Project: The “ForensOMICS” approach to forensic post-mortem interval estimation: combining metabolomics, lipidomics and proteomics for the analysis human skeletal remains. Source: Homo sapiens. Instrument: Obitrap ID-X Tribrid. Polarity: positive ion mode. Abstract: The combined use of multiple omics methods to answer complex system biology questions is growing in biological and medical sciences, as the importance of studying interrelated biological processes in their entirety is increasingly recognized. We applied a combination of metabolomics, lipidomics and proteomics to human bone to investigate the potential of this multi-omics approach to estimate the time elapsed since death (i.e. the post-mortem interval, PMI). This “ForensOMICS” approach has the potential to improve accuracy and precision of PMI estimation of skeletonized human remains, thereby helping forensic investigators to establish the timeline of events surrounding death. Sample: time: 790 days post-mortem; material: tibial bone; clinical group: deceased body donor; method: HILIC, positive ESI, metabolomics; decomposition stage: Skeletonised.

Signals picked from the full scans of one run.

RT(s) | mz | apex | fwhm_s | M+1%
134 | 229.1905 | 8.5e4 | 5 | -
134 | 496.4203 | 8.0e4 | 7 | -
134 | 479.3089 | 7.3e4 | 6 | -
134 | 572.9327 | 6.9e4 | 4 | -
134 | 292.1262 | 6.5e4 | 10 | -
134 | 186.1120 | 8.6e4 | 6 | -
135 | 253.1041 | 1.4e5 | 3 | -
135 | 273.1803 | 8.2e4 | 3 | -
135 | 151.0420 | 7.6e4 | 3 | -
135 | 270.1694 | 6.5e4 | 6 | -
135 | 296.1235 | 9.9e4 | 4 | -
135 | 295.1625 | 8.5e4 | 5 | -
135 | 444.4042 | 8.3e4 | 3 | -
136 | 256.2993 | 3.4e5 | 3 | -
136 | 229.1042 | 1.1e5 | 3 | -
136 | 286.3099 | 8.6e4 | 3 | -
136 | 285.1304 | 8.1e4 | 3 | -
136 | 638.4702 | 2.9e5 | 9 | -
136 | 296.1826 | 2.9e5 | 4 | -
136 | 289.1616 | 2.3e5 | 4 | -
136 | 256.1902 | 2.2e5 | 4 | -
136 | 201.1093 | 1.9e5 | 4 | -
136 | 377.2148 | 1.7e5 | 4 | -
136 | 364.1863 | 1.6e5 | 3 | 30
136 | 416.3733 | 1.6e5 | 2 | -
136 | 624.4544 | 1.3e5 | 12 | -
136 | 482.4045 | 1.1e5 | 24 | -
136 | 727.0242 | 1.1e5 | 7 | -
136 | 660.9848 | 1.1e5 | 10 | -
136 | 404.2177 | 1.1e5 | 4 | -
136 | 288.1549 | 1.1e5 | 5 | -
136 | 490.3213 | 1.0e5 | 3 | -
136 | 275.1847 | 9.7e4 | 5 | -
136 | 312.3255 | 8.5e4 | 2 | -
136 | 721.5057 | 7.9e4 | 7 | -
136 | 568.4771 | 7.4e4 | 16 | -
136 | 967.6627 | 7.2e4 | 2 | -
136 | 166.1223 | 7.0e4 | 5 | -
136 | 271.1647 | 6.8e4 | 4 | -
137 | 274.2007 | 3.3e5 | 4 | -
137 | 668.4809 | 1.5e5 | 22 | -
137 | 310.1368 | 1.2e5 | 5 | -
138 | 258.2786 | 2.6e5 | 3 | -
138 | 340.1963 | 2.0e5 | 3 | -
138 | 355.2325 | 1.7e5 | 5 | -
138 | 134.0631 | 1.7e5 | 4 | -
138 | 228.2681 | 1.5e5 | 3 | -
138 | 257.1741 | 9.6e4 | 6 | -
138 | 185.0916 | 9.3e4 | 5 | -
138 | 332.2539 | 7.2e4 | 3 | -
138 | 273.1439 | 2.6e5 | 3 | -
138 | 297.1667 | 2.6e5 | 6 | -
138 | 215.1021 | 2.2e5 | 6 | -
138 | 295.1259 | 1.8e5 | 3 | -
138 | 400.3783 | 1.7e5 | 3 | -
138 | 416.2853 | 1.4e5 | 4 | -
138 | 239.1636 | 1.4e5 | 5 | -
138 | 371.1313 | 1.4e5 | 5 | -
138 | 183.1124 | 1.1e5 | 5 | -
138 | 215.1748 | 1.1e5 | 4 | -
138 | 580.4287 | 1.1e5 | 18 | -
138 | 356.3519 | 9.6e4 | 4 | -
138 | 226.1182 | 8.7e4 | 4 | -
138 | 255.1333 | 8.1e4 | 5 | -
138 | 457.3018 | 8.0e4 | 2 | -
138 | 325.1616 | 7.1e4 | 4 | -
139 | 210.1097 | 1.5e5 | 3 | -
139 | 290.2472 | 1.9e5 | 4 | 24
139 | 144.1015 | 1.0e5 | 3 | -
139 | 221.1531 | 9.5e4 | 5 | -
139 | 219.1739 | 7.5e4 | 7 | -
139 | 187.1074 | 6.4e4 | 4 | -
139 | 227.1021 | 6.4e4 | 9 | -
140 | 370.2335 | 1.4e5 | 5 | -
140 | 258.1443 | 7.9e4 | 4 | -
140 | 286.2734 | 7.1e4 | 3 | -
140 | 237.0840 | 6.6e4 | 6 | -
140 | 173.0916 | 6.5e4 | 5 | -
140 | 288.1201 | 2.9e5 | 4 | -
140 | 169.1219 | 8.3e4 | 4 | -
140 | 392.2158 | 7.5e4 | 7 | -
142 | 229.1542 | 3.2e5 | 4 | -
142 | 251.1363 | 2.3e5 | 4 | -
142 | 373.2082 | 1.5e5 | 5 | -
142 | 123.1165 | 1.5e5 | 4 | -
142 | 372.3474 | 1.3e5 | 4 | -
142 | 443.2861 | 1.0e5 | 5 | -
142 | 211.1436 | 9.8e4 | 5 | -
142 | 328.1859 | 8.2e4 | 5 | -
142 | 211.0685 | 7.3e4 | 4 | -
142 | 483.8776 | 6.9e4 | 23 | -
142 | 395.1900 | 6.8e4 | 5 | -
142 | 181.0967 | 6.5e4 | 10 | -
142 | 252.1336 | 6.5e4 | 3 | -
142 | 713.0084 | 6.4e4 | 11 | -
142 | 213.1229 | 2.3e5 | 6 | -
142 | 288.1799 | 1.5e5 | 5 | -
142 | 441.2706 | 1.3e5 | 3 | -
142 | 118.0859 | 1.3e5 | 14 | -
142 | 443.2327 | 1.3e5 | 3 | -
